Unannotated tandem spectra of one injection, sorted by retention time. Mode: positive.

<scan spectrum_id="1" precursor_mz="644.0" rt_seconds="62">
<masses>227.0 410.9 417.3 417.8 444.8 449.9 454.9 457.1 479.8 489.1 489.8 499.3 502.1 512.3 517.3 519.7 530.8 548.8 587.7 609.4 618.6 644.0</masses>
<heights>24.0 23.3 23.3 23.3 24.0 30.2 26.4 31.8 27.1 27.1 27.1 25.6 23.3 25.6 29.5 28.7 22.5 36.4 27.1 27.9 24.8 100.0</heights>
</scan>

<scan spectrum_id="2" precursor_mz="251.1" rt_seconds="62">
<masses>155.9 167.4 168.9 178.9 180.1 180.9 182.4 189.2 192.9 197.9 198.9 201.9 205.0 216.9 231.1 233.0 235.0 237.9 248.7 249.0 251.0 251.1</masses>
<heights>23.2 23.2 15.2 21.7 17.4 32.6 21.7 28.3 31.2 21.7 37.0 19.6 13.8 69.6 21.0 13.8 55.1 15.2 26.1 14.5 23.9 100.0</heights>
</scan>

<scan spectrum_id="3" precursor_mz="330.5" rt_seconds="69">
<masses>175.9 209.9 225.4 227.9 232.9 237.9 239.9 243.6 245.9 252.9 254.9 255.9 259.9 261.0 261.4 263.9 264.9 272.9 274.0 275.0 286.9 289.9</masses>
<heights>29.2 47.7 23.8 49.0 39.1 45.0 29.8 24.5 23.8 27.8 28.5 75.5 24.5 24.5 24.5 100.0 60.9 43.7 25.2 25.2 25.2 27.8</heights>
</scan>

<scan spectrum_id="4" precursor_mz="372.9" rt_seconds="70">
<masses>191.9 202.9 235.9 260.4 272.9 275.0 279.5 288.5 289.5 292.9 314.9 318.6 318.9 319.9 321.0 329.9 336.9 337.9 346.9 354.9 355.9 372.9</masses>
<heights>19.0 17.6 18.6 18.6 26.2 20.5 31.9 18.1 20.5 17.6 20.9 18.6 35.7 22.9 20.5 19.5 94.3 23.3 34.8 100.0 30.5 20.5</heights>
</scan>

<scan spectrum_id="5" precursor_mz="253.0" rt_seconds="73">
<masses>163.9 177.4 178.9 180.9 181.9 185.9 195.0 198.9 208.4 216.0 216.9 217.9 220.9 221.9 235.0 236.0 237.2 238.0 239.9 249.9 251.0 253.0</masses>
<heights>16.0 19.3 25.4 27.6 17.7 22.7 19.9 100.0 23.8 26.0 57.5 19.3 14.9 22.7 87.3 21.5 21.0 14.4 16.0 22.7 13.8 40.3</heights>
</scan>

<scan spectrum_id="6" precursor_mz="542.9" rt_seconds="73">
<masses>332.9 348.2 368.9 374.8 383.8 388.5 392.8 396.8 410.9 412.8 420.3 427.4 428.9 429.9 432.4 434.1 438.4 444.5 444.8 446.9 447.9 504.8</masses>
<heights>31.2 31.2 38.4 52.0 32.0 32.8 67.2 40.0 100.0 47.2 33.6 32.0 92.0 36.0 38.4 34.4 32.0 32.8 40.0 40.8 64.0 31.2</heights>
</scan>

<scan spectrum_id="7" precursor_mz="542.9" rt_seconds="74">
<masses>314.9 361.8 371.3 374.8 377.8 389.9 392.8 393.8 396.8 409.8 410.8 412.8 421.8 423.3 428.9 429.9 430.9 434.3 446.9 447.6 459.8 481.4</masses>
<heights>40.6 26.3 38.5 29.7 37.2 26.3 35.8 33.8 27.0 45.9 36.5 29.1 26.3 27.7 100.0 29.1 60.2 25.7 53.4 25.7 26.3 28.4</heights>
</scan>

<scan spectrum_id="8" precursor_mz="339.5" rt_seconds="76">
<masses>199.9 223.0 223.4 233.9 244.9 249.1 251.9 252.9 258.9 260.9 267.2 267.9 270.9 275.0 277.9 278.9 294.9 295.9 296.9 308.9 315.9 334.9</masses>
<heights>27.4 27.4 40.3 29.0 32.3 35.5 54.8 32.3 100.0 42.7 30.6 29.0 30.6 45.2 46.8 52.4 96.8 66.1 66.1 29.8 30.6 29.8</heights>
</scan>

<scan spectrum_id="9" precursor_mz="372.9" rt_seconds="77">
<masses>196.9 229.9 252.9 256.9 265.4 269.5 270.5 276.9 288.5 290.9 299.5 300.9 318.9 319.9 320.5 336.9 337.9 346.9 354.9 355.9 356.9 372.9</masses>
<heights>10.2 12.7 9.9 14.7 10.5 11.6 19.8 18.7 11.6 13.0 10.5 15.6 39.9 16.4 14.7 39.4 15.3 28.3 100.0 26.1 26.3 18.4</heights>
</scan>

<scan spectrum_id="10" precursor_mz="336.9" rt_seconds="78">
<masses>199.0 209.9 230.9 241.0 246.9 252.9 258.9 259.9 260.9 272.9 273.1 276.9 277.9 278.9 286.9 287.9 291.0 294.9 295.9 296.9 298.4 312.9</masses>
<heights>8.2 6.7 7.3 8.4 8.4 6.5 59.9 9.7 9.7 6.5 6.9 73.7 15.1 6.5 13.5 9.4 6.5 100.0 11.6 16.2 7.1 11.8</heights>
</scan>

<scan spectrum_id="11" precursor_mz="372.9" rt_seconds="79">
<masses>238.5 240.8 249.0 253.9 271.9 288.5 295.5 298.5 299.5 300.5 302.4 318.9 321.9 336.9 337.9 338.9 346.9 347.9 354.9 355.9 356.9 372.9</masses>
<heights>21.1 16.5 28.5 16.5 16.9 19.4 16.1 18.2 20.3 37.2 22.3 57.4 16.5 81.0 16.1 29.8 29.8 16.5 100.0 24.4 29.3 30.6</heights>
</scan>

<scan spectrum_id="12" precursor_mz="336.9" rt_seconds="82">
<masses>206.9 234.9 248.4 251.4 258.9 259.9 260.9 272.9 276.9 277.9 278.9 283.0 288.9 290.9 294.4 294.9 295.9 296.9 298.4 301.0 312.9 315.9</masses>
<heights>8.5 8.5 9.4 10.1 51.2 22.9 15.7 9.7 58.9 13.8 21.3 9.4 9.9 11.4 9.7 100.0 17.9 15.9 8.9 8.7 25.9 10.9</heights>
</scan>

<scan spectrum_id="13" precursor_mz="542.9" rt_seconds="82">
<masses>197.4 273.9 332.9 350.9 366.1 370.9 374.8 383.8 388.8 392.8 394.3 408.3 410.9 412.8 428.9 430.1 435.3 446.9 456.5 464.9 466.9 467.8</masses>
<heights>28.7 30.8 36.4 53.1 35.0 44.8 49.0 28.7 35.7 67.1 25.9 30.8 65.0 35.7 100.0 25.9 25.2 58.1 28.0 29.4 25.9 28.0</heights>
</scan>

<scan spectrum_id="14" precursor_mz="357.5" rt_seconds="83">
<masses>194.9 207.9 213.4 224.9 230.9 236.9 242.9 252.5 257.0 262.9 263.9 266.9 272.9 275.0 276.9 287.2 289.9 294.9 299.9 300.9 344.4 355.2</masses>
<heights>26.0 20.8 20.8 27.2 21.4 23.7 28.3 22.0 47.4 24.3 25.4 24.9 21.4 32.4 40.5 22.0 27.7 100.0 25.4 24.3 24.3 23.7</heights>
</scan>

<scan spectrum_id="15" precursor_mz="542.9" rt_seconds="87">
<masses>315.9 332.9 359.8 362.2 368.9 371.8 392.8 410.8 420.5 428.9 429.9 430.9 436.8 441.8 446.9 447.2 447.9 457.5 461.1 467.8 484.8 488.1</masses>
<heights>19.5 19.5 20.5 21.5 26.3 21.9 51.7 29.3 19.0 100.0 31.2 50.2 21.0 21.5 67.8 19.5 22.9 21.0 21.0 23.4 23.4 22.4</heights>
</scan>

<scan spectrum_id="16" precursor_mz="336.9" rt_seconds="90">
<masses>229.0 233.9 244.9 246.5 249.9 257.0 258.4 258.9 259.9 261.9 276.4 276.9 278.9 294.9 295.9 296.9 297.9 299.9 304.2 312.9 314.9 317.9</masses>
<heights>9.1 9.8 9.8 9.8 9.1 12.3 11.6 71.4 14.6 8.8 8.8 64.0 15.3 100.0 8.6 11.4 8.6 15.6 8.6 28.4 14.0 13.0</heights>
</scan>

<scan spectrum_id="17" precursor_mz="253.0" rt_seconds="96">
<masses>176.9 178.9 180.9 185.9 187.9 195.9 198.9 199.9 203.9 205.9 208.9 215.9 217.0 217.4 217.9 218.1 222.9 230.4 235.0 236.0 238.0 253.0</masses>
<heights>13.4 16.0 16.6 21.4 18.2 12.8 75.4 15.5 20.8 19.3 13.9 14.4 14.4 15.5 17.1 15.0 19.8 16.6 100.0 45.5 30.5 53.5</heights>
</scan>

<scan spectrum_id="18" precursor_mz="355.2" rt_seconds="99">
<masses>216.9 225.4 241.0 244.9 245.9 257.0 259.0 260.2 263.9 266.9 267.4 276.9 277.9 278.9 284.9 286.9 291.4 294.9 297.1 299.9 322.4 355.2</masses>
<heights>19.6 18.5 18.5 20.1 19.0 22.3 40.8 19.6 27.7 21.2 48.4 100.0 45.1 29.9 40.2 27.7 23.9 77.7 19.6 20.7 20.7 85.9</heights>
</scan>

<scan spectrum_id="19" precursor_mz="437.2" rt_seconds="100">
<masses>267.9 272.9 281.9 292.9 303.8 313.2 314.9 315.9 331.2 334.9 336.8 348.2 350.9 360.9 368.9 369.9 376.9 377.2 378.9 396.9 404.8 437.2</masses>
<heights>22.9 22.9 26.3 35.4 22.3 28.0 50.3 25.1 49.7 24.0 25.1 24.0 24.6 26.9 22.9 23.4 30.3 30.9 60.0 30.9 42.3 100.0</heights>
</scan>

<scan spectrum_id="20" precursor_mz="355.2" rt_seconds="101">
<masses>216.9 234.9 244.9 246.8 253.0 258.9 259.4 260.0 261.9 262.9 266.5 275.0 276.9 277.9 279.9 292.9 294.9 295.2 295.9 306.9 312.9 355.2</masses>
<heights>25.6 31.8 44.2 48.1 28.7 34.9 27.1 28.7 34.9 27.9 27.9 72.1 100.0 30.2 48.1 46.5 90.7 35.7 26.4 27.1 39.5 55.0</heights>
</scan>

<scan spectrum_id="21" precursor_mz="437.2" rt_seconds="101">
<masses>234.9 279.9 296.9 311.9 312.3 312.8 313.8 326.3 331.2 334.3 339.9 342.9 344.4 350.9 360.9 368.3 368.9 378.9 379.9 416.9 420.8 437.2</masses>
<heights>20.4 24.1 19.4 20.4 20.9 25.7 20.9 24.1 29.3 20.9 26.7 23.6 22.0 38.2 34.0 25.1 29.3 22.0 20.4 20.4 25.7 100.0</heights>
</scan>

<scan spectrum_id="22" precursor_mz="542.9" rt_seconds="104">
<masses>254.2 265.0 293.9 305.8 332.9 351.9 365.1 370.8 390.4 392.8 400.8 403.1 407.5 410.9 412.8 428.9 430.9 431.5 446.9 448.9 464.9 523.8</masses>
<heights>25.2 29.2 25.9 52.4 38.8 25.2 32.6 28.6 25.9 99.3 25.2 25.9 25.9 100.0 38.8 99.3 33.3 25.2 44.2 35.4 45.6 35.4</heights>
</scan>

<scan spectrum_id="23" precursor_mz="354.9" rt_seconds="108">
<masses>195.9 240.9 246.9 249.6 251.9 256.9 258.9 270.9 275.0 276.9 278.9 284.9 287.8 294.0 294.9 295.1 295.9 299.9 308.9 318.6 330.9 339.0</masses>
<heights>17.7 18.2 16.6 18.2 18.2 18.2 27.8 18.2 26.7 69.5 18.2 21.4 19.3 16.6 100.0 17.1 37.4 17.7 19.8 23.5 31.0 19.3</heights>
</scan>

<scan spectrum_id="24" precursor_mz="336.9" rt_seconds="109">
<masses>173.9 227.9 237.4 258.9 259.9 260.9 262.4 263.9 273.9 276.9 277.9 283.0 286.9 292.0 292.9 294.9 295.9 299.9 301.9 312.9 318.0 336.9</masses>
<heights>12.4 14.0 13.0 98.7 12.4 14.3 11.1 11.4 12.7 58.1 22.5 12.1 15.2 14.3 11.7 100.0 35.5 13.3 14.0 41.9 14.0 13.6</heights>
</scan>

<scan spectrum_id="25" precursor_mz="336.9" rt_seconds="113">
<masses>232.9 233.9 241.0 243.5 247.9 255.9 258.9 260.9 267.9 275.0 276.9 278.9 286.9 294.9 295.9 296.2 296.9 297.4 299.9 301.0 312.9 317.9</masses>
<heights>10.8 9.9 17.0 12.7 10.2 11.3 58.3 12.2 9.9 10.2 100.0 24.6 19.3 92.9 12.2 9.9 20.1 10.5 21.3 12.5 41.7 13.9</heights>
</scan>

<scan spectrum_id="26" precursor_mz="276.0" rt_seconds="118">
<masses>180.9 198.9 199.9 200.9 206.9 208.9 209.9 210.9 216.9 219.0 225.4 235.0 236.0 236.3 237.0 238.4 240.0 250.0 253.0 258.0 261.0 262.9</masses>
<heights>14.0 35.7 4.5 5.8 3.4 5.1 4.4 3.1 35.7 2.8 2.8 100.0 3.0 2.9 6.8 2.9 3.6 4.0 13.7 2.9 2.9 3.4</heights>
</scan>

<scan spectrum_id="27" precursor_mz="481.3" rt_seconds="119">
<masses>275.9 293.9 310.1 360.5 372.8 378.3 378.8 379.8 383.8 397.9 403.8 405.5 406.8 423.3 426.8 432.9 438.4 441.3 442.9 445.8 460.9 481.3</masses>
<heights>12.8 10.5 11.1 11.4 11.9 13.9 14.5 11.1 15.3 22.7 16.8 12.5 13.4 10.8 10.5 13.6 14.2 15.9 11.9 17.0 12.2 100.0</heights>
</scan>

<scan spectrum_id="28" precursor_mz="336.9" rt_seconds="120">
<masses>189.0 240.9 251.9 258.9 259.9 260.9 261.4 276.9 277.9 278.9 286.9 287.9 290.9 294.9 295.6 295.9 296.9 300.9 308.9 312.9 317.0 318.0</masses>
<heights>13.9 31.7 15.9 87.7 18.2 30.6 16.3 100.0 33.7 19.0 29.0 14.3 26.6 94.4 20.6 16.7 66.7 29.4 21.4 41.7 15.9 19.8</heights>
</scan>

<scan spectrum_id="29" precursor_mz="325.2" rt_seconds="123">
<masses>211.4 214.9 227.4 227.9 236.9 237.9 243.0 245.9 246.9 251.9 259.0 261.9 263.9 275.9 280.9 282.3 283.9 290.9 291.4 300.4 302.4 325.2</masses>
<heights>25.3 28.8 23.3 26.7 38.4 24.7 26.7 34.9 28.8 23.3 30.1 54.1 100.0 24.0 27.4 26.0 32.9 30.8 30.1 37.7 27.4 24.7</heights>
</scan>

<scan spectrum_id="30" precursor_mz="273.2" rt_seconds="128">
<masses>173.9 176.9 180.9 183.4 189.9 198.9 207.9 208.9 209.1 212.9 215.9 217.0 224.9 230.9 231.9 234.9 235.0 238.0 253.0 259.4 271.2 273.2</masses>
<heights>8.2 8.0 6.1 11.0 9.6 18.1 9.2 15.7 7.7 9.4 7.3 15.3 8.2 7.0 8.7 5.9 100.0 5.6 11.3 9.4 6.1 22.3</heights>
</scan>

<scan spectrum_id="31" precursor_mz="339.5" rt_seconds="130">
<masses>198.4 223.0 234.9 238.9 241.0 256.2 259.1 260.9 261.9 264.9 276.3 276.9 277.9 278.9 281.4 288.9 294.9 295.9 296.9 298.9 300.3 313.9</masses>
<heights>21.1 24.2 24.7 19.5 32.1 29.5 20.5 45.3 22.1 20.0 22.1 42.1 29.0 35.8 20.5 21.1 100.0 25.8 50.0 25.3 21.6 22.1</heights>
</scan>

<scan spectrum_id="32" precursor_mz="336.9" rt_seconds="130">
<masses>201.0 221.9 230.2 240.9 255.6 258.9 259.9 260.9 261.2 266.9 270.4 276.9 277.9 278.9 286.9 290.1 294.9 295.9 296.9 299.9 312.9 323.4</masses>
<heights>14.4 13.6 18.8 16.6 14.0 93.0 16.2 17.0 15.1 15.1 17.0 78.6 27.7 26.9 19.2 14.4 100.0 16.2 21.4 15.1 56.4 24.0</heights>
</scan>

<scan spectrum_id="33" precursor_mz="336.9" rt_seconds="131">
<masses>190.4 235.4 236.9 243.9 258.0 258.9 260.9 265.9 271.9 272.9 276.3 276.4 276.9 277.9 286.9 294.9 296.9 309.9 312.9 317.9 319.0 331.2</masses>
<heights>8.9 10.5 8.5 9.4 9.8 86.7 12.1 8.7 8.7 10.1 10.8 8.5 45.3 17.8 15.6 100.0 13.7 9.2 19.2 9.6 11.2 8.7</heights>
</scan>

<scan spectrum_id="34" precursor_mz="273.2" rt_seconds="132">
<masses>156.9 180.4 198.9 198.9 201.5 206.9 208.9 212.9 216.4 216.9 231.0 234.4 235.0 241.0 250.9 251.9 252.4 253.0 257.0 269.0 269.9 273.2</masses>
<heights>10.3 11.7 11.4 92.9 12.8 16.7 65.8 17.1 11.7 61.2 12.1 10.7 100.0 17.4 10.7 10.7 10.7 13.5 10.7 12.5 11.0 20.6</heights>
</scan>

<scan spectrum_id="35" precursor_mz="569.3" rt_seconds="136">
<masses>262.9 363.0 370.1 389.8 412.9 432.4 439.8 442.8 447.2 452.8 453.8 457.8 459.1 461.8 475.8 485.1 489.4 494.1 494.8 505.8 508.7 569.3</masses>
<heights>4.7 5.6 5.0 5.1 4.8 5.2 13.5 5.1 5.4 6.2 5.5 6.1 4.5 6.2 4.7 4.8 5.9 5.1 5.6 5.0 5.1 100.0</heights>
</scan>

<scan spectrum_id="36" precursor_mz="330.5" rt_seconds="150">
<masses>209.9 219.9 226.9 227.1 227.9 231.1 232.5 236.9 237.9 245.9 246.2 251.9 254.9 255.9 259.5 262.4 263.9 269.9 276.9 290.9 295.0 299.9</masses>
<heights>39.8 27.3 28.1 26.6 35.2 28.9 28.9 27.3 71.9 52.3 43.8 37.5 53.9 25.8 25.8 27.3 100.0 35.9 41.4 46.9 29.7 47.7</heights>
</scan>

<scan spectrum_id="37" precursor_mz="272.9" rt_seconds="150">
<masses>194.5 198.9 199.9 203.0 203.9 206.6 207.9 212.1 215.9 216.4 217.0 222.4 226.9 230.9 231.1 234.4 235.0 236.0 246.0 253.0 254.9 270.4</masses>
<heights>28.1 81.2 28.9 18.0 25.8 28.1 25.0 21.1 19.5 29.7 24.2 28.9 18.0 21.1 19.5 28.1 100.0 21.1 20.3 32.0 22.7 19.5</heights>
</scan>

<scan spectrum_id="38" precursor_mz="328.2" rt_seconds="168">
<masses>175.9 209.9 226.1 227.9 232.4 234.9 236.9 237.9 238.9 241.1 258.9 263.9 265.9 270.2 273.0 280.4 280.7 281.9 287.9 291.1 316.9 328.2</masses>
<heights>19.6 17.5 29.1 24.9 21.2 20.1 54.5 21.2 21.2 100.0 23.3 82.5 28.1 18.5 19.6 18.5 20.6 26.5 18.5 21.2 18.0 22.8</heights>
</scan>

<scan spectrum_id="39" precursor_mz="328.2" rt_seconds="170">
<masses>208.1 226.1 227.9 230.2 236.9 241.1 242.1 242.9 243.4 245.9 247.9 250.9 251.9 254.6 254.9 255.4 259.9 263.9 272.9 276.4 291.9 320.0</masses>
<heights>7.6 9.1 13.6 7.8 9.9 100.0 22.1 6.6 8.9 9.3 6.8 7.4 10.3 6.8 8.5 7.8 7.0 34.9 7.6 7.2 6.8 7.4</heights>
</scan>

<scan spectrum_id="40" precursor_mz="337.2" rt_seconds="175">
<masses>204.9 223.0 225.9 228.6 236.9 245.9 257.0 258.9 259.4 270.9 276.9 277.9 286.9 287.4 287.9 294.9 295.9 296.9 298.9 312.9 317.9 319.0</masses>
<heights>12.3 19.2 13.9 10.6 19.8 11.4 13.6 74.7 17.8 19.5 69.9 21.7 15.9 10.6 12.5 100.0 11.4 31.8 15.0 45.1 15.3 25.1</heights>
</scan>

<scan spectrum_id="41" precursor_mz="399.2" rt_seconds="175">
<masses>170.1 222.1 264.9 267.9 271.2 276.4 297.2 300.9 310.8 317.2 318.9 331.2 337.2 338.0 338.2 342.4 348.9 355.5 377.9 378.5 378.9 380.9</masses>
<heights>21.9 18.2 21.4 23.4 18.8 22.4 25.0 29.2 19.8 19.3 20.3 21.4 100.0 19.3 39.6 19.8 20.3 20.3 22.9 22.4 30.7 19.3</heights>
</scan>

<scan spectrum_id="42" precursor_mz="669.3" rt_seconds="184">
<masses>241.0 274.5 279.2 294.4 338.6 399.4 444.8 473.2 487.4 488.2 505.6 531.6 540.0 542.0 559.8 573.7 615.4 622.0 623.0 651.2 669.3 669.4</masses>
<heights>10.1 12.2 10.1 10.1 10.7 12.2 11.3 14.6 10.4 14.3 11.0 13.1 13.7 12.8 10.4 14.0 10.7 100.0 23.2 14.9 64.3 20.7</heights>
</scan>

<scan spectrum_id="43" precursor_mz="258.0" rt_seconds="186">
<masses>167.5 181.9 186.9 191.9 198.9 207.1 208.9 210.9 216.9 217.1 217.9 218.2 218.9 227.2 234.1 235.0 235.9 236.9 238.9 242.1 244.4 253.0</masses>
<heights>11.8 13.5 15.2 15.2 19.7 12.4 12.4 10.7 33.2 11.8 12.4 18.5 19.1 18.0 11.2 100.0 19.7 30.3 14.6 23.0 16.9 15.7</heights>
</scan>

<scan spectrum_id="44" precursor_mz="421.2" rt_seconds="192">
<masses>238.1 242.6 255.4 259.4 272.9 295.2 296.3 297.2 308.5 310.0 313.2 313.5 314.9 320.9 325.6 327.5 344.5 344.8 346.9 360.9 388.9 421.2</masses>
<heights>32.6 25.9 25.2 27.2 25.9 56.4 24.5 27.9 23.8 23.8 63.3 27.2 34.0 51.7 25.9 26.5 26.5 27.9 25.2 33.3 24.5 100.0</heights>
</scan>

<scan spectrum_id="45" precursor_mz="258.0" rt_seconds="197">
<masses>176.0 178.1 198.9 199.9 200.9 201.1 207.9 208.9 216.8 216.9 223.0 232.9 235.0 235.9 235.9 236.9 236.9 242.1 245.1 253.0 256.1 258.0</masses>
<heights>10.7 18.8 39.1 12.2 13.7 9.6 27.9 11.2 4.1 57.4 14.2 17.8 100.0 5.1 13.7 4.6 6.6 10.2 14.7 34.0 13.7 20.3</heights>
</scan>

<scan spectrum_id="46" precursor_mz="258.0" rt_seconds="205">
<masses>180.9 182.9 192.1 198.9 199.1 208.9 212.1 212.9 216.9 230.0 235.0 235.1 235.9 236.9 237.1 239.1 239.2 245.1 252.9 253.0 253.1 254.1</masses>
<heights>22.6 14.3 18.5 44.0 13.1 29.8 13.7 16.7 16.1 14.9 100.0 47.0 13.1 29.8 14.3 17.3 22.0 19.0 15.5 31.5 53.0 13.1</heights>
</scan>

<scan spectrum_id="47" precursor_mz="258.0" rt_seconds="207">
<masses>165.3 180.9 181.9 193.4 198.9 199.9 208.9 213.9 216.9 223.0 230.9 233.1 235.0 235.1 235.9 236.9 237.1 239.1 251.1 253.0 253.1 255.1</masses>
<heights>19.1 14.5 21.7 23.0 39.5 18.4 28.3 21.7 30.9 14.5 36.8 32.9 100.0 77.6 42.8 19.7 32.9 19.1 15.1 15.1 78.3 28.3</heights>
</scan>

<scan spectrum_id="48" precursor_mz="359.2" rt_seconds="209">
<masses>177.1 195.4 224.9 232.0 232.9 236.9 245.9 251.0 253.1 260.9 265.9 269.9 284.9 290.9 291.9 296.9 304.6 318.6 320.9 328.4 337.9 359.2</masses>
<heights>100.0 18.4 19.3 17.9 18.9 17.9 19.8 19.8 26.0 18.4 18.4 20.3 41.0 21.7 18.4 24.1 19.3 21.2 24.5 20.8 18.9 18.9</heights>
</scan>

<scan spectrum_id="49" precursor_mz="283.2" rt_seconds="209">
<masses>180.9 181.9 187.9 193.0 206.9 208.9 209.1 215.9 216.9 233.1 233.9 237.1 243.4 243.9 252.9 253.1 255.1 257.1 260.9 261.0 262.9 271.1</masses>
<heights>25.8 28.9 27.3 30.5 100.0 27.3 26.6 79.7 32.0 42.2 31.2 58.6 28.9 29.7 29.7 48.4 25.8 33.6 90.6 24.2 28.9 82.8</heights>
</scan>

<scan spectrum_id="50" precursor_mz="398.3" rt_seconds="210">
<masses>256.9 273.9 290.9 291.0 293.2 294.9 298.2 299.9 301.9 306.3 308.4 313.1 333.9 337.1 338.9 354.9 359.9 367.4 377.9 380.3 396.3 398.3</masses>
<heights>27.9 20.3 24.3 22.1 37.4 18.9 21.2 35.1 27.5 22.5 18.0 18.9 18.0 18.5 19.8 28.8 19.4 33.3 35.6 23.0 23.0 100.0</heights>
</scan>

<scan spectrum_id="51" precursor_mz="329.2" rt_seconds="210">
<masses>162.1 171.9 195.9 198.1 206.9 213.9 214.9 232.9 237.9 245.9 251.9 254.9 255.1 255.4 260.9 263.9 278.0 281.9 288.6 296.0 306.0 329.2</masses>
<heights>17.7 15.7 17.2 21.7 20.2 15.7 17.2 19.7 25.8 15.7 16.7 26.8 15.1 19.2 17.2 47.5 22.2 18.2 15.7 18.7 15.7 100.0</heights>
</scan>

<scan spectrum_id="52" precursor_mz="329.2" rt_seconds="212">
<masses>163.9 204.2 212.9 226.9 227.9 233.5 244.5 246.4 254.9 257.2 259.9 260.9 263.9 266.9 269.9 285.6 287.9 290.9 294.4 314.8 321.3 329.2</masses>
<heights>9.6 11.1 10.2 10.2 17.8 9.9 10.2 10.5 11.7 11.7 10.2 15.4 36.7 10.2 9.6 10.8 10.5 18.7 9.6 10.2 9.6 100.0</heights>
</scan>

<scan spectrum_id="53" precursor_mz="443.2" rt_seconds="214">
<masses>177.1 216.9 228.9 253.9 284.1 286.9 287.4 293.9 294.1 300.9 315.4 319.5 326.8 327.9 341.8 372.8 381.2 384.2 413.2 427.2 442.9 443.2</masses>
<heights>15.9 7.1 6.9 7.3 7.8 7.1 6.9 7.6 8.2 7.5 11.1 7.6 7.8 7.1 7.3 7.3 32.5 9.8 34.4 6.9 8.6 100.0</heights>
</scan>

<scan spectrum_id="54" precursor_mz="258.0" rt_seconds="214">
<masses>135.2 177.4 181.9 183.6 183.9 185.9 198.9 205.4 207.0 207.9 214.1 215.0 216.9 223.1 226.9 232.0 232.9 235.0 236.0 237.0 241.9 245.1</masses>
<heights>11.7 19.6 14.7 19.0 20.3 14.1 40.5 23.3 12.9 23.9 16.0 14.1 28.2 12.3 23.9 12.9 14.1 100.0 36.8 16.6 14.7 15.3</heights>
</scan>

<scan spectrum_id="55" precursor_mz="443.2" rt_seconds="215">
<masses>220.1 240.7 244.9 260.1 280.9 308.9 315.8 326.8 334.8 341.5 347.5 351.2 361.9 379.9 381.2 382.2 383.2 386.4 406.2 413.2 414.2 443.2</masses>
<heights>5.5 5.8 7.1 6.5 6.1 7.1 8.6 6.0 7.1 6.8 7.6 15.9 6.7 7.3 35.4 6.1 14.6 6.3 5.8 31.9 6.7 100.0</heights>
</scan>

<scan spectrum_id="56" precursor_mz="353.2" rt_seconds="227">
<masses>80.2 212.9 228.9 239.9 247.9 254.7 261.4 262.7 263.9 273.9 275.9 280.9 284.9 294.9 302.9 306.6 308.9 313.3 318.9 329.9 351.2 353.2</masses>
<heights>13.5 16.6 13.5 15.1 33.2 14.7 13.9 13.5 14.7 15.4 15.8 15.1 13.5 14.3 13.9 14.3 14.7 15.4 16.6 18.2 16.6 100.0</heights>
</scan>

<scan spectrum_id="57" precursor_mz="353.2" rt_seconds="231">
<masses>141.7 240.5 246.4 247.1 256.9 258.9 263.9 265.9 269.9 270.9 276.9 277.2 277.9 286.4 286.9 290.0 293.9 294.9 297.9 333.2 351.2 353.2</masses>
<heights>7.0 8.3 6.8 6.5 6.5 10.0 6.5 7.6 7.9 7.4 8.7 6.8 9.1 6.5 10.9 7.4 6.7 10.9 6.7 11.1 19.8 100.0</heights>
</scan>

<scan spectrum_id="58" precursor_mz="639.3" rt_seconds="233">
<masses>337.2 368.9 369.2 379.0 392.8 395.8 404.3 405.1 410.9 428.9 432.3 446.9 464.9 465.9 484.8 492.2 506.9 561.7 563.8 630.7 637.4 639.3</masses>
<heights>24.1 39.7 25.5 25.5 28.4 26.2 24.1 29.8 39.0 29.8 24.1 29.1 38.3 24.8 29.8 28.4 48.2 34.0 31.9 28.4 70.9 100.0</heights>
</scan>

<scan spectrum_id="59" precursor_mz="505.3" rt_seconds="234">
<masses>249.4 317.7 319.9 329.8 343.9 353.9 366.7 368.5 370.9 372.6 374.9 375.8 408.8 414.5 416.0 418.2 428.8 435.0 501.2 502.3 503.2 505.3</masses>
<heights>6.8 6.6 6.8 8.9 7.0 7.9 7.2 7.0 10.0 8.7 6.6 6.8 12.3 6.8 7.0 9.1 7.6 7.4 8.7 11.0 9.6 100.0</heights>
</scan>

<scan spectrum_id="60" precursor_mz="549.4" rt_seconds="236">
<masses>207.4 249.0 304.1 376.2 386.9 388.2 392.1 394.8 396.8 402.8 405.9 406.3 409.8 418.5 444.8 472.8 497.8 507.3 519.2 524.5 531.3 549.4</masses>
<heights>8.1 7.6 7.6 8.1 8.8 9.5 9.5 7.6 9.3 10.2 7.8 7.8 10.2 9.5 8.8 7.8 8.3 8.8 7.8 11.2 9.0 100.0</heights>
</scan>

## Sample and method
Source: Cyanobacteria
Acquired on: microTOF LC
Preparation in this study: Crude extracts and 75% and 100% MeOH fractions after C8 chromatography; analysed by LC-MS on a microTOF LC instrument.
Run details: method: microTOF LC; setting: freshwater; material: culture extract
Study: Freshwater Cyanobacteria Crudes and Fractions University of Hawaii at Manoa
